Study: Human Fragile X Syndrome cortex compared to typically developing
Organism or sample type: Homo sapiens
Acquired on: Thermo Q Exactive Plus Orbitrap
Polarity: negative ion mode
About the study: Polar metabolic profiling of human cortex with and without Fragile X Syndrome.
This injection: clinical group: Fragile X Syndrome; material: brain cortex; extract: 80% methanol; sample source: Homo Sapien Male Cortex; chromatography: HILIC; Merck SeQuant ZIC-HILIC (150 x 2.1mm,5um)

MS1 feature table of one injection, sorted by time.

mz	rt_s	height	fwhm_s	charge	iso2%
261.081	639	7.9e4	14	-	-
304.079	639	7.6e4	25	-	-
276.895	639	4.6e4	29	-	-
220.899	639	4.0e4	35	-	-
330.902	639	3.7e4	27	-	-
519.052	640	5.7e4	12	-	-
281.004	641	7.4e4	15	-	-
378.981	641	7.0e4	22	-	-
118.950	641	7.0e4	42	-	-
118.997	641	3.7e4	25	-	-
341.109	641	3.6e4	46	-	-
362.121	641	3.3e4	19	-	-
294.881	641	4.1e4	24	-	-
337.000	642	2.4e5	15	1	-
353.005	642	1.2e5	19	-	-
338.066	642	7.7e4	13	-	-
318.989	642	5.5e4	16	-	-
318.094	642	9.6e4	26	-	-
234.913	644	1.9e5	32	-	-
187.024	644	1.5e5	20	-	-
259.012	644	6.4e4	3	-	-
148.963	644	5.8e4	10	-	-
202.942	644	5.5e4	31	-	-
294.029	644	3.7e4	18	-	-
258.182	644	3.1e4	4	-	-
306.068	644	3.1e4	19	-	-
106.040	645	3.4e5	6	-	-
87.007	645	1.4e5	16	-	-
107.035	645	1.1e5	6	-	-
218.012	645	6.8e4	19	-	-
132.056	645	4.4e4	20	-	-
133.991	645	3.9e4	22	-	-
120.011	645	3.8e4	26	-	-
186.114	645	3.3e4	42	-	-
165.040	647	2.2e5	29	-	-
143.034	647	9.5e4	20	-	-
216.916	647	4.0e4	29	-	-
82.040	647	3.5e4	32	-	-
175.043	647	3.1e4	32	-	-
120.056	647	3.0e4	16	-	-
667.065	647	4.9e4	19	1	-
305.069	648	3.4e5	17	2	-
244.952	648	2.0e5	18	-	-
226.942	648	1.6e5	22	-	-
246.062	648	1.6e5	18	-	-
74.992	648	1.2e5	54	-	-
156.935	648	7.5e4	22	-	-
148.963	648	6.8e4	10	-	-
99.044	648	6.0e4	23	-	-
687.108	648	3.7e4	25	1	-
655.110	648	4.1e4	19	1	-
633.128	649	1.7e5	16	1	-
322.930	649	1.4e5	18	1	-
375.116	649	4.6e4	20	-	-
224.915	649	3.0e4	31	-	-
228.051	651	1.0e5	16	1	-
168.980	651	8.0e4	16	-	-
348.105	651	6.5e4	22	1	-
143.107	652	2.5e5	7	-	-
111.008	652	2.5e5	7	-	-
80.964	652	6.5e4	7	-	-
158.943	652	4.9e4	34	-	-
232.924	652	4.8e4	27	-	-
208.934	652	3.3e4	20	-	-
400.907	652	3.2e4	19	-	-
420.092	652	3.2e4	16	-	-
390.982	652	3.1e4	29	-	-
230.997	652	3.0e4	16	-	-
588.076	653	1.8e5	19	-	-
113.034	654	1.3e5	22	-	-
199.969	654	6.9e4	19	-	-
313.004	654	6.4e4	26	-	-
337.035	654	4.2e4	16	-	-
196.928	654	3.8e4	39	-	-
329.028	654	3.7e4	17	-	-
259.013	655	1.8e5	20	1	-
202.072	655	6.7e4	18	-	-
554.124	655	5.6e4	16	1	-
302.065	655	4.5e4	29	-	-
273.002	655	3.2e4	16	-	-
275.018	657	1.1e5	19	-	-
210.972	657	5.8e4	19	-	-
219.051	657	4.3e4	18	-	-
287.954	657	3.6e4	13	-	-
334.089	657	3.5e4	19	-	-
173.957	657	3.2e4	29	-	-
91.029	657	3.1e4	16	-	-
288.950	657	9.7e4	16	-	-
589.079	658	3.4e4	22	-	-
278.034	658	3.1e4	16	-	-
215.128	658	3.0e4	6	-	-
351.057	660	9.3e4	15	1	-
355.088	660	4.8e4	16	-	-
359.041	660	3.3e4	8	-	-
151.039	660	3.0e4	25	-	-
87.007	661	1.7e5	12	-	-
74.992	661	1.3e5	7	-	-
96.955	661	3.2e4	13	-	-
397.038	661	3.1e4	15	-	-
464.000	661	4.6e4	18	-	-
79.956	663	8.0e4	6	-	-
345.025	663	5.0e4	10	-	-
191.009	663	4.7e4	12	-	-
293.045	663	1.7e5	22	-	-
404.044	663	4.0e4	25	-	-
98.955	664	2.8e5	7	-	-
143.107	664	2.5e5	19	-	-
129.018	664	2.1e5	7	-	-
112.011	664	8.0e4	25	-	-
348.903	664	7.8e4	13	-	-
330.892	664	4.0e4	22	1	9
463.986	664	3.7e4	19	-	-
194.936	666	1.2e5	23	-	-
191.026	666	7.7e4	22	1	-
270.925	666	5.6e4	25	-	-
83.024	666	4.2e4	9	-	-
338.989	667	1.3e5	26	-	-
216.918	667	1.1e5	26	-	-
94.992	667	5.0e4	54	-	-
450.948	667	5.0e4	19	1	8
373.971	667	4.2e4	18	-	-
296.952	667	3.2e4	20	-	-
80.964	668	7.3e4	28	-	-
176.932	668	6.2e4	22	-	-
204.998	668	4.9e4	22	-	-
539.985	668	3.2e4	13	-	-
561.966	669	3.6e4	17	-	-
294.993	670	3.3e5	19	-	-
129.018	670	3.1e5	16	1	-
372.971	670	2.8e5	19	-	-
118.941	670	2.8e5	12	-	-
129.091	670	1.7e5	13	-	-
252.915	670	1.6e5	22	-	-
136.939	670	8.6e4	20	-	-
371.974	670	7.5e4	19	-	-
232.883	670	5.6e4	16	-	-
236.893	670	4.1e4	17	-	-
212.989	670	3.5e4	15	-	-
216.896	670	3.2e4	16	-	-
723.155	670	3.0e4	15	-	-
79.956	671	1.8e5	15	-	-
196.923	671	9.7e4	13	-	-
188.056	671	7.2e4	20	-	-
336.868	671	4.4e4	19	-	-
336.859	672	7.5e4	12	-	-
625.187	673	3.1e5	19	1	7
106.040	673	2.6e5	18	-	-
293.997	673	8.9e4	16	-	-
218.905	673	6.5e4	18	-	-
83.024	673	5.1e4	7	-	-
134.915	673	3.7e4	19	-	-
175.936	673	3.6e4	19	-	-
144.110	673	3.0e4	50	-	-
756.059	673	2.9e4	18	-	-
85.028	674	1.6e5	22	-	-
191.011	674	1.0e5	13	-	-
107.035	674	8.5e4	7	-	-
97.958	674	7.9e4	18	-	-
254.904	674	6.6e4	17	-	-
132.056	674	5.6e4	9	-	-
152.917	674	4.6e4	18	-	-
238.891	674	3.5e4	6	-	-
314.864	674	3.4e4	12	1	-
150.055	674	3.3e4	35	-	-
158.934	676	6.3e4	23	-	-
148.051	676	3.7e4	7	-	-
135.030	676	3.2e4	10	-	-
131.070	676	3.0e4	175	-	-
140.965	677	8.8e4	25	-	-
139.973	677	4.2e4	16	-	-
90.026	679	2.6e5	19	-	-
206.038	679	8.6e4	18	1	-
199.133	679	3.3e4	60	-	-
604.071	680	2.8e5	19	1	-
462.067	680	1.5e5	20	1	-
187.024	680	7.4e4	18	-	-
89.026	680	4.9e4	9	-	-
90.970	682	1.2e5	81	-	-
87.007	683	1.5e5	25	-	-
230.529	685	1.5e5	13	-	-
432.126	685	1.4e5	15	1	4
234.913	686	1.1e5	30	-	-
252.924	686	6.4e4	22	-	-
421.076	686	3.6e4	13	-	-
96.976	687	8.3e4	28	-	-
132.029	687	5.5e4	39	-	-
312.891	687	4.0e4	14	-	-
199.097	687	3.4e4	39	-	-
128.034	689	3.3e5	25	-	-
195.050	689	5.0e4	41	-	-
176.935	689	4.0e4	51	-	-
175.043	689	3.8e4	99	-	-
216.135	690	1.9e5	19	1	-
158.943	690	6.3e4	70	-	-
89.026	690	4.8e4	7	-	-
83.024	690	3.7e4	6	-	-
220.899	690	3.6e4	32	-	-
198.917	692	4.6e4	32	-	-
194.946	692	4.4e4	39	-	-
216.928	695	8.6e4	64	-	-
307.080	695	5.0e4	38	-	-
422.088	696	1.5e5	19	1	-
140.071	696	3.7e4	44	-	-
989.216	699	3.7e4	9	-	-
251.041	699	3.3e4	14	-	-
260.892	699	3.1e4	58	-	-
114.055	701	2.2e5	33	-	-
989.264	701	4.6e4	6	-	-
100.039	701	4.0e4	82	-	-
106.040	703	3.5e5	7	-	-
238.128	703	5.1e4	44	-	-
196.928	703	5.1e4	68	-	-
121.050	703	4.0e4	6	-	-
128.034	705	3.1e5	7	1	-
304.061	706	4.4e4	15	-	-
166.053	708	2.6e5	132	-	-
404.131	708	1.7e5	19	1	-
107.035	708	1.5e5	9	-	-
132.056	708	8.1e4	9	-	-
83.024	708	6.2e4	15	-	-
120.055	708	3.9e4	4	-	-
121.050	708	3.5e4	12	-	-
123.055	708	3.5e4	17	-	-
390.116	709	8.0e4	19	-	-
152.926	709	3.4e4	66	-	-
159.113	712	1.7e5	22	-	-
147.029	712	1.0e5	22	-	-
244.167	715	7.5e4	20	-	-
302.052	715	7.2e4	16	1	-
90.970	717	1.4e5	55	-	-
376.100	718	2.9e4	20	1	-
85.028	719	3.0e5	19	-	-
173.008	719	1.5e5	20	-	-
74.992	719	1.5e5	163	-	-
120.995	721	8.3e4	15	-	-
579.028	721	1.2e5	19	-	-
521.984	722	1.6e5	20	1	-
543.951	722	5.9e4	16	1	20
228.932	722	3.9e4	47	-	-
115.002	724	8.9e4	23	-	-
248.023	724	4.1e4	19	-	-
126.055	724	3.9e4	41	-	-
224.915	725	5.5e4	61	-	-
204.033	727	5.3e4	31	-	-
103.058	727	3.2e4	34	-	-
107.035	728	1.8e5	13	-	-
132.056	728	1.0e5	19	-	-
83.024	728	7.0e4	6	-	-
148.051	728	5.6e4	7	-	-
122.035	728	5.0e4	7	-	-
294.029	728	4.4e4	17	-	-
136.050	728	4.3e4	6	-	-
105.045	728	4.3e4	6	-	-
134.959	728	4.0e4	66	-	-
134.035	728	3.7e4	7	-	-
123.055	728	3.4e4	23	-	-
110.035	728	3.3e4	18	-	-
130.040	728	3.0e4	7	-	-
118.040	728	2.9e4	10	-	-
176.941	730	8.3e4	68	-	-
192.919	730	3.6e4	67	-	-
155.107	731	3.3e4	44	-	-
485.199	733	1.4e5	19	-	-
210.931	733	3.7e4	67	-	-
136.862	733	3.3e4	16	-	-
162.959	734	6.9e4	60	-	-
198.923	734	4.4e4	61	-	-
162.892	736	4.5e4	39	-	-
204.913	736	4.3e4	41	-	-
235.953	736	4.0e4	25	-	-
160.892	736	3.3e4	35	-	-
132.983	736	3.0e4	58	-	-
323.146	736	4.3e4	16	1	-
107.035	737	2.2e5	6	-	-
145.050	737	8.9e4	23	-	-
92.024	737	5.1e4	7	-	-
134.864	737	4.5e4	22	-	-
286.912	737	3.8e4	39	-	-
157.050	737	3.5e4	31	-	-
136.051	737	3.5e4	7	-	-
82.040	737	3.3e4	45	-	-
123.044	738	1.8e5	35	-	-
242.873	738	9.7e4	36	-	-
180.957	738	8.4e4	63	-	-
246.930	738	3.5e4	42	1	-
132.867	740	7.4e4	26	-	-
421.056	740	4.5e4	18	1	-
240.871	741	2.4e5	42	-	-
236.870	741	9.3e4	35	-	-
194.939	741	5.1e4	63	-	-
316.848	743	5.4e4	31	-	-
317.848	743	2.9e4	29	-	-
238.870	744	1.8e5	34	-	-
189.003	744	1.8e5	19	-	-
110.023	744	1.1e5	7	-	-
411.090	744	3.9e4	64	-	-
312.850	744	3.7e4	35	-	-
234.872	746	1.6e5	35	-	-
318.848	746	6.3e4	32	-	-
315.849	746	4.4e4	31	-	-
239.871	746	9.2e4	36	-	-
237.871	747	1.6e5	41	-	-
231.154	749	1.2e5	26	-	-
216.135	749	3.5e4	17	-	-
201.113	749	3.3e4	84	-	-
252.133	749	6.2e4	23	-	-
169.097	750	9.5e4	79	-	-
398.239	750	4.6e4	22	-	-
404.116	750	7.7e4	24	1	-
121.040	752	1.1e5	86	-	-
96.959	752	8.5e4	42	-	-
135.029	752	3.3e4	17	-	-
110.023	753	3.5e5	9	-	-
107.035	754	1.1e5	10	-	-
146.045	754	1.0e5	95	-	-
96.976	754	1.0e5	52	-	-
462.004	754	7.6e4	17	-	-
130.040	754	4.2e4	9	-	-
120.056	754	3.8e4	9	-	-
137.035	754	3.0e4	35	-	-
320.043	755	3.0e4	16	-	-
106.040	756	3.3e5	7	-	-
216.051	756	1.5e5	17	-	-
185.090	756	8.6e4	28	-	-
172.061	756	6.9e4	15	-	-
83.024	756	6.3e4	10	-	-
128.526	756	3.9e4	10	-	-
148.051	756	3.7e4	9	-	-
440.008	756	3.6e4	15	-	-
136.050	756	3.5e4	9	-	-
186.114	756	3.0e4	115	-	-
447.942	756	3.0e4	15	1	-
284.041	757	1.2e5	15	1	-
440.022	757	6.6e4	17	1	-
358.019	757	5.8e4	16	1	-
424.036	757	5.1e4	13	1	-
483.987	757	4.2e4	18	-	-
96.008	757	3.1e4	29	-	-
196.061	759	7.1e4	17	-	-
162.957	759	5.2e4	35	-	-
461.990	759	4.6e4	19	1	-
663.115	759	4.3e4	13	1	-
89.026	759	3.8e4	7	-	-
502.014	759	3.2e4	13	-	-
241.054	759	1.1e5	15	1	-
364.026	759	9.5e4	20	-	-
159.527	760	8.3e4	17	-	-
205.035	760	2.9e4	25	-	-
319.064	762	3.5e5	24	-	-
114.055	762	2.4e5	20	1	-
111.008	762	1.0e5	7	-	-
203.088	762	8.4e4	26	1	-
243.081	762	5.1e4	26	-	-
331.184	762	4.4e4	17	1	27
342.032	762	4.3e4	20	-	-
146.094	762	4.3e4	20	-	-
185.077	762	4.1e4	26	-	-
343.034	762	3.2e4	17	-	-
386.008	762	3.1e4	22	-	-
488.138	762	3.1e4	16	-	-
265.057	762	1.3e5	26	-	-
209.009	763	9.9e4	23	-	-
336.899	763	3.4e4	35	1	-
265.045	765	3.5e4	29	-	-
170.996	766	1.4e5	273	-	-
287.039	766	3.8e4	30	-	-
313.186	768	2.6e5	26	1	-
106.040	769	3.4e5	12	-	-
83.024	769	7.0e4	17	-	-
204.913	769	3.5e4	22	-	-
224.915	769	3.2e4	19	-	-
90.970	770	1.3e5	33	-	-
116.070	772	3.2e5	20	-	-
143.107	772	2.4e5	22	-	-
228.932	772	3.7e4	19	-	-
235.953	772	3.3e4	32	-	-
114.055	773	2.1e5	12	-	-
139.006	773	3.1e4	90	-	-
313.931	775	4.1e4	16	-	-
196.928	775	3.2e4	25	-	-
107.035	776	1.9e5	9	-	-
132.056	776	1.2e5	17	-	-
208.934	776	8.0e4	28	-	-
148.051	776	7.0e4	7	-	-
120.056	776	6.0e4	10	-	-
162.959	776	5.7e4	20	-	-
121.051	776	5.6e4	6	-	-
91.029	776	5.5e4	19	-	-
130.040	776	4.8e4	10	-	-
136.050	776	4.5e4	15	-	-
286.912	776	4.5e4	13	-	-
118.040	776	4.3e4	9	-	-
157.051	776	4.1e4	15	-	-
90.970	778	1.5e5	35	-	-
180.957	778	6.1e4	23	-	-
188.939	778	4.3e4	22	-	-
134.035	778	4.1e4	9	-	-
341.192	779	5.0e4	20	1	-
100.039	782	3.1e4	57	-	-
149.060	782	2.9e4	124	-	-
